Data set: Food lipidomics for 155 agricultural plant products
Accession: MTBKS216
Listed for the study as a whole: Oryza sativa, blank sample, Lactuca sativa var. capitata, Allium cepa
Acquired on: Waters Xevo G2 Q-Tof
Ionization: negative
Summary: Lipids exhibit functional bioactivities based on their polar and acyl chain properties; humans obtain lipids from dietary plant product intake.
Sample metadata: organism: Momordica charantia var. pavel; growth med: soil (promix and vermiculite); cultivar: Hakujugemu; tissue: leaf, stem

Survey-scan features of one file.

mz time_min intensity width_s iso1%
142.8846 11.57 3.6e2 2 -
144.8802 11.57 3.4e2 5 -
120.0597 11.57 2.1e2 1 -
221.8437 11.57 2.0e2 2 -
197.8059 11.57 5.5e2 3 -
123.0552 11.57 2.4e2 2 -
127.0492 11.57 2.0e2 2 -
671.4655 11.58 7.3e2 9 48
299.1979 11.58 5.7e2 5 -
245.9500 11.59 2.5e2 1 -
199.8044 11.59 2.9e2 3 -
110.0389 11.59 2.5e2 2 -
142.8803 11.59 3.4e2 3 -
195.8094 11.59 3.3e2 2 -
733.4339 11.59 2.0e2 3 -
106.0414 11.60 2.2e2 3 -
123.0585 11.60 2.4e2 4 -
127.0516 11.60 2.1e2 3 -
318.7164 11.61 2.2e2 2 -
692.4320 11.62 2.8e2 2 -
146.9660 11.62 3.5e2 8 -
204.9385 11.62 2.0e2 2 -
732.4448 11.62 6.2e2 3 -
672.4710 11.62 4.4e2 3 -
195.8123 11.63 4.2e2 4 -
324.7125 11.63 2.2e2 4 -
197.8040 11.64 5.4e2 2 -
199.8066 11.64 2.9e2 6 -
756.4381 11.64 3.8e2 5 -
101.9360 11.64 2.0e2 3 -
112.9979 11.65 2.1e2 2 -
691.4320 11.65 6.4e2 2 -
197.8096 11.65 4.0e2 2 -
320.7193 11.66 4.5e2 3 -
199.8026 11.66 3.5e2 3 -
693.4455 11.67 7.4e2 6 -
134.0358 11.67 3.4e2 4 -
137.0107 11.67 2.7e2 2 -
300.2081 11.67 2.3e2 2 -
755.4170 11.67 5.4e2 1 -
219.8462 11.67 4.2e2 5 -
243.9554 11.67 2.2e2 2 -
318.7221 11.68 2.1e2 4 -
697.4716 11.69 4.7e2 2 -
243.9024 11.69 3.0e2 3 -
138.0226 11.70 2.2e2 3 -
197.8083 11.70 5.4e2 5 -
187.9416 11.70 3.5e2 2 -
320.7133 11.70 3.4e2 2 -
673.4801 11.70 2.7e2 2 -
696.4676 11.70 2.7e2 2 -
754.4212 11.71 3.6e2 3 -
101.9300 11.71 2.1e2 2 -
322.7184 11.71 4.8e2 3 -
142.8832 11.71 3.7e2 2 -
693.4472 11.72 5.6e2 3 -
148.0521 11.72 2.6e2 4 -
324.7175 11.72 2.4e2 3 -
144.8830 11.72 4.7e2 2 -
938.5220 11.73 2.6e2 3 -
195.8101 11.73 3.2e2 3 -
127.0548 11.74 3.3e2 2 -
137.0365 11.74 2.2e2 2 -
134.0382 11.74 2.0e2 2 -
695.4608 11.74 4.6e2 7 -
124.0497 11.74 2.0e2 2 -
320.7175 11.75 3.6e2 1 -
697.4836 11.75 3.2e2 3 -
692.4442 11.75 3.2e2 2 -
142.8805 11.75 2.5e2 2 -
146.9636 11.76 2.7e2 3 -
734.4535 11.76 2.6e2 3 -
127.0502 11.76 2.1e2 2 -
159.9744 11.76 2.7e2 5 -
112.9978 11.76 2.2e2 1 -
938.5435 11.77 3.2e2 1 -
696.4715 11.77 3.0e2 2 -
122.0377 11.77 2.3e2 3 -
673.4772 11.78 2.3e2 6 -
754.4361 11.79 3.9e2 3 -
937.5435 11.79 2.6e2 2 -
261.8936 11.79 2.2e2 2 -
693.4446 11.80 7.3e2 11 -
322.7141 11.80 3.9e2 3 -
320.7116 11.80 3.3e2 4 -
134.0365 11.80 2.4e2 4 -
101.9343 11.80 2.4e2 2 -
180.8582 11.80 2.1e2 2 -
136.0501 11.80 2.4e2 4 -
182.8365 11.80 3.4e2 2 -
136.0544 11.81 3.4e2 3 -
756.4560 11.81 3.0e2 2 -
106.0397 11.81 2.9e2 2 -
195.8116 11.82 3.4e2 1 -
160.8896 11.82 2.2e2 2 -
692.4347 11.83 3.5e2 3 -
119.9460 11.83 4.7e2 3 -
672.4603 11.83 3.7e2 3 -
187.9413 11.84 3.9e2 2 -
320.7173 11.84 3.7e2 3 -
733.4468 11.84 2.6e2 1 -
255.8197 11.84 2.4e2 3 -
299.2036 11.84 6.4e2 2 -
324.7105 11.84 3.5e2 2 -
938.5393 11.84 2.7e2 1 -
729.4114 11.84 2.2e2 2 -
320.7143 11.85 4.2e2 3 -
696.4674 11.85 2.9e2 2 -
243.9017 11.85 2.8e2 2 -
139.0079 11.85 2.1e2 6 -
144.8826 11.86 4.3e2 14 -
195.8084 11.86 5.1e2 2 -
130.0397 11.86 3.4e2 2 -
694.4482 11.87 4.0e2 2 -
697.4858 11.87 4.1e2 2 -
219.8438 11.88 2.7e2 2 -
243.8970 11.88 2.2e2 2 -
734.4608 11.89 3.2e2 2 -
156.8909 11.89 2.7e2 1 -
197.8085 11.89 6.1e2 8 -
670.4558 11.89 5.8e2 7 -
732.4343 11.89 3.3e2 4 -
134.0333 11.89 2.2e2 2 -
139.0073 11.91 2.5e2 2 -
199.8050 11.91 2.0e2 3 -
322.7153 11.91 4.2e2 4 -
150.0677 11.91 2.6e2 3 -
937.5247 11.91 2.2e2 2 -
697.4798 11.92 3.9e2 2 -
146.9646 11.92 3.4e2 5 -
221.8416 11.92 2.4e2 4 -
673.4659 11.92 2.2e2 3 -
121.0331 11.93 2.2e2 2 -
199.7997 11.93 2.3e2 3 -
756.4505 11.94 4.2e2 3 -
754.4292 11.94 4.4e2 3 -
696.4634 11.94 3.0e2 2 -
160.8930 11.94 2.2e2 1 -
695.4619 11.95 5.2e2 5 -
142.8816 11.95 4.0e2 2 -
221.8510 11.95 4.0e2 1 -
733.4416 11.95 2.4e2 2 -
324.7128 11.96 2.0e2 2 -
219.8454 11.96 2.8e2 7 -
187.9428 11.97 2.1e2 2 -
255.8219 11.97 2.2e2 1 -
693.4448 11.97 6.9e2 3 -
121.0404 11.97 4.3e2 1 -
320.7129 11.98 3.2e2 2 -
110.0360 11.98 2.8e2 2 -
123.0558 11.98 2.6e2 3 -
692.4331 11.98 2.3e2 2 -
299.2015 11.99 6.3e2 3 -
124.0513 11.99 2.4e2 5 -
146.9687 11.99 5.3e2 2 -
732.4493 11.99 2.8e2 3 -
199.8075 11.99 2.6e2 2 -
954.5165 12.00 3.6e2 2 -
300.2041 12.00 4.4e2 2 -
756.4539 12.01 3.8e2 2 -
144.8808 12.01 3.6e2 3 -
142.8830 12.01 3.1e2 2 -
937.5442 12.01 2.4e2 3 -
257.8198 12.02 2.2e2 5 -
670.4513 12.03 6.1e2 2 -
187.9432 12.03 3.8e2 4 -
734.4574 12.03 2.6e2 1 -
951.5087 12.04 2.3e2 2 -
199.8061 12.04 4.2e2 3 -
322.7111 12.04 3.4e2 3 -
142.8827 12.04 2.8e2 2 -
733.4410 12.04 2.1e2 3 -
219.8500 12.05 3.0e2 2 -
754.4143 12.05 2.9e2 3 -
195.8119 12.05 5.8e2 4 -
144.8780 12.06 3.5e2 2 -
123.0535 12.06 2.8e2 1 -
255.8237 12.07 2.9e2 4 -
697.4658 12.07 2.8e2 3 -
756.4539 12.07 5.2e2 2 -
733.4558 12.07 4.1e2 2 -
144.8830 12.07 3.0e2 4 -
127.0501 12.07 2.1e2 2 -
695.4665 12.08 4.4e2 6 -
106.0441 12.08 3.8e2 2 -
177.8572 12.09 4.4e2 2 -
231.9262 12.09 3.0e2 3 -
219.8429 12.09 4.4e2 1 -
324.7143 12.09 2.3e2 6 -
299.2033 12.10 4.7e2 6 -
671.4630 12.10 7.0e2 10 -
693.4509 12.10 3.5e2 2 -
124.0501 12.10 3.1e2 3 -
197.8088 12.11 5.5e2 14 -
144.8794 12.11 5.5e2 2 -
146.9665 12.11 4.7e2 4 -
142.8831 12.11 2.5e2 2 -
231.9346 12.11 2.3e2 2 -
322.7130 12.12 3.7e2 6 -
672.4553 12.12 3.2e2 2 -
195.8088 12.12 2.9e2 2 -
199.8054 12.13 3.1e2 4 -
937.5311 12.14 2.7e2 3 -
219.8400 12.14 6.1e2 1 -
148.0496 12.14 3.3e2 2 -
430.6269 12.15 2.3e2 2 -
159.9734 12.15 2.2e2 1 -
150.0665 12.15 3.1e2 1 -
697.4791 12.16 3.6e2 2 -
182.8375 12.16 3.3e2 1 -
756.4611 12.16 2.3e2 2 -
127.0524 12.16 2.0e2 4 -
138.0208 12.17 2.0e2 3 -
199.8103 12.18 2.1e2 2 -
696.4660 12.18 2.1e2 3 -
197.8068 12.18 5.6e2 9 -
937.5219 12.19 2.3e2 1 -
693.4473 12.19 7.0e2 8 -
146.9662 12.20 3.5e2 9 -
195.8116 12.20 4.7e2 7 -
695.4530 12.21 4.9e2 2 -
672.4619 12.21 4.0e2 3 -
734.4554 12.21 2.3e2 2 -
201.9536 12.21 3.5e2 2 -
139.0504 12.22 3.2e2 2 -
670.4514 12.23 7.3e2 2 -
868.6125 12.23 2.8e2 3 -
221.8473 12.23 2.6e2 1 -
299.1961 12.24 5.1e2 3 -
754.4198 12.24 3.1e2 3 -
672.4709 12.25 3.5e2 9 38
119.9458 12.25 3.1e2 1 -
182.8626 12.25 2.0e2 2 -
691.4382 12.26 4.2e2 3 -
134.0378 12.26 2.3e2 2 -
756.4528 12.27 4.6e2 3 -
199.8056 12.27 3.8e2 3 -
130.0433 12.27 2.0e2 2 -
137.0359 12.28 2.7e2 2 -
322.7137 12.28 3.8e2 2 -
144.8846 12.29 5.6e2 2 -
299.2043 12.29 4.2e2 2 -
195.8150 12.29 3.1e2 2 -
146.9631 12.30 3.0e2 4 -
123.0580 12.30 3.0e2 3 -
691.4374 12.30 5.3e2 7 -
754.4269 12.30 3.4e2 4 -
134.0336 12.30 3.0e2 3 -
195.8084 12.31 5.3e2 4 -
243.9006 12.31 4.1e2 2 -
733.4383 12.31 2.8e2 2 -
123.0539 12.31 2.0e2 3 -
299.1988 12.32 4.1e2 1 -
124.0543 12.32 2.3e2 3 -
485.2819 12.32 2.1e2 1 -
694.4547 12.34 2.4e2 3 -
671.4654 12.34 7.6e2 7 -
130.0398 12.34 2.8e2 3 -
123.0574 12.35 3.5e2 4 -
756.4352 12.35 2.9e2 2 -
142.8826 12.35 4.5e2 1 -
694.4452 12.35 3.7e2 3 -
197.8043 12.36 7.1e2 2 -
732.4386 12.36 2.6e2 2 -
136.0488 12.38 2.7e2 2 -
697.4927 12.39 3.2e2 2 -
754.4245 12.39 4.5e2 1 -
732.4541 12.40 2.8e2 1 -
696.4723 12.40 2.2e2 2 -
485.2809 12.40 2.2e2 3 -
734.4577 12.41 2.5e2 3 -
199.8063 12.41 3.7e2 1 -
142.8816 12.41 3.7e2 12 -
320.7164 12.41 3.2e2 3 -
106.0409 12.42 4.9e2 2 -
322.7167 12.42 3.0e2 3 -
694.4541 12.42 3.2e2 1 -
672.4605 12.43 5.2e2 1 -
671.4675 12.44 5.6e2 2 -
124.0507 12.44 2.6e2 2 -
695.4616 12.46 3.7e2 5 -
671.4630 12.47 5.9e2 1 -
197.8082 12.47 5.7e2 3 -
121.0433 12.47 2.2e2 2 -
137.0350 12.47 2.3e2 2 -
691.4333 12.48 5.6e2 4 -
146.9669 12.48 3.6e2 6 -
136.0506 12.48 2.2e2 2 -
694.4412 12.49 2.4e2 3 -
257.8155 12.49 2.2e2 1 -
670.4592 12.49 6.5e2 2 -
320.7168 12.49 3.3e2 3 -
144.8781 12.49 4.6e2 2 -
107.0252 12.49 2.7e2 2 -
755.4337 12.50 2.9e2 4 -
101.9317 12.50 2.0e2 3 -
732.4362 12.51 3.3e2 5 -
255.8179 12.51 2.3e2 2 -
243.9039 12.51 3.8e2 3 -
121.0375 12.51 2.3e2 3 -
123.0584 12.51 2.2e2 3 -
134.0343 12.52 2.3e2 2 -
697.4781 12.53 2.2e2 7 -
197.8090 12.53 4.6e2 4 -
692.4321 12.53 2.6e2 2 -
123.0552 12.54 2.9e2 6 -
197.8055 12.54 4.3e2 3 -
694.4572 12.54 2.8e2 3 -
136.0500 12.55 2.5e2 2 -
693.4448 12.55 7.5e2 4 -
755.4292 12.55 2.8e2 2 -
732.4442 12.55 2.4e2 2 -
299.1985 12.55 4.6e2 2 -
243.9018 12.56 2.6e2 2 -
144.8803 12.57 3.8e2 3 -
110.0385 12.57 3.0e2 1 -
134.8947 12.57 2.1e2 3 -
134.0380 12.58 3.1e2 2 -
148.0492 12.58 2.2e2 3 -
671.4682 12.58 6.7e2 1 -
299.2047 12.58 4.0e2 2 -
255.8237 12.58 2.9e2 2 -
756.4571 12.58 2.4e2 2 -
672.4613 12.58 2.2e2 4 -
754.4381 12.59 2.8e2 3 69
195.8088 12.60 2.6e2 4 -
197.8098 12.60 4.0e2 2 -
187.9417 12.60 2.3e2 1 -
694.4593 12.61 3.4e2 1 -
299.1990 12.61 3.2e2 2 -
123.0547 12.61 2.2e2 2 -
695.4752 12.61 5.1e2 3 -
734.4684 12.61 2.1e2 1 -
754.4504 12.62 2.1e2 3 -
673.4739 12.62 2.7e2 2 -
672.4763 12.62 2.1e2 3 -
231.9364 12.63 3.2e2 2 -
120.0566 12.63 2.0e2 3 -
101.9336 12.63 2.1e2 1 -
146.9657 12.64 4.9e2 11 -
692.4370 12.64 4.2e2 2 -
734.4564 12.65 2.1e2 3 -
694.4512 12.66 6.1e2 1 -
195.8136 12.66 3.7e2 1 -
219.8473 12.66 3.3e2 1 -
263.8921 12.66 2.5e2 2 -
695.4619 12.66 6.9e2 5 -
197.8103 12.66 3.4e2 2 -
693.4384 12.66 7.3e2 2 -
255.8240 12.66 2.2e2 2 -
322.7139 12.67 3.9e2 3 -
221.8395 12.67 3.6e2 5 -
697.4763 12.67 3.6e2 6 -
136.0539 12.67 2.3e2 3 -
672.4790 12.68 2.8e2 3 -
243.8951 12.68 2.2e2 6 -
320.7144 12.68 3.8e2 2 -
430.6302 12.68 2.7e2 3 -
694.4637 12.70 3.3e2 6 -
195.8133 12.70 2.7e2 1 -
123.0568 12.70 2.9e2 5 -
870.6121 12.70 2.5e2 2 -
148.0531 12.70 2.3e2 3 -
673.4839 12.71 3.9e2 2 -
136.0516 12.71 2.3e2 2 -
697.4912 12.72 2.8e2 5 -
697.4824 12.72 4.0e2 3 -
670.4565 12.73 7.3e2 10 -
695.4696 12.73 5.4e2 2 51
324.7104 12.73 2.9e2 1 -
756.4418 12.73 2.4e2 2 -
159.9756 12.73 2.0e2 2 -
219.8456 12.74 4.4e2 2 -
142.8834 12.74 2.3e2 4 -
221.8403 12.74 4.0e2 1 -
157.9319 12.74 2.8e2 2 -
231.9314 12.74 2.0e2 2 -
255.8208 12.75 3.1e2 3 -
257.8180 12.75 2.4e2 2 -
699.4987 12.75 2.0e2 2 -
187.9449 12.76 2.6e2 2 -
159.8940 12.76 2.0e2 2 -
693.4438 12.76 6.2e2 2 49
297.8699 12.77 2.0e2 3 -
732.4496 12.77 4.4e2 2 -
130.0415 12.78 2.9e2 3 -
261.8944 12.78 2.4e2 4 -
162.8399 12.78 2.0e2 3 -
187.8605 12.78 3.8e2 2 -
134.0365 12.78 2.4e2 2 -
322.7148 12.79 4.7e2 3 -
219.8480 12.79 5.7e2 2 -
299.1999 12.79 2.7e2 4 -
221.8444 12.79 3.4e2 6 -
195.8125 12.79 3.4e2 2 -
144.8818 12.80 2.5e2 3 -
150.0622 12.80 2.4e2 2 -
197.8060 12.80 3.2e2 2 -
106.0418 12.81 3.4e2 1 -
189.8604 12.81 2.7e2 3 -
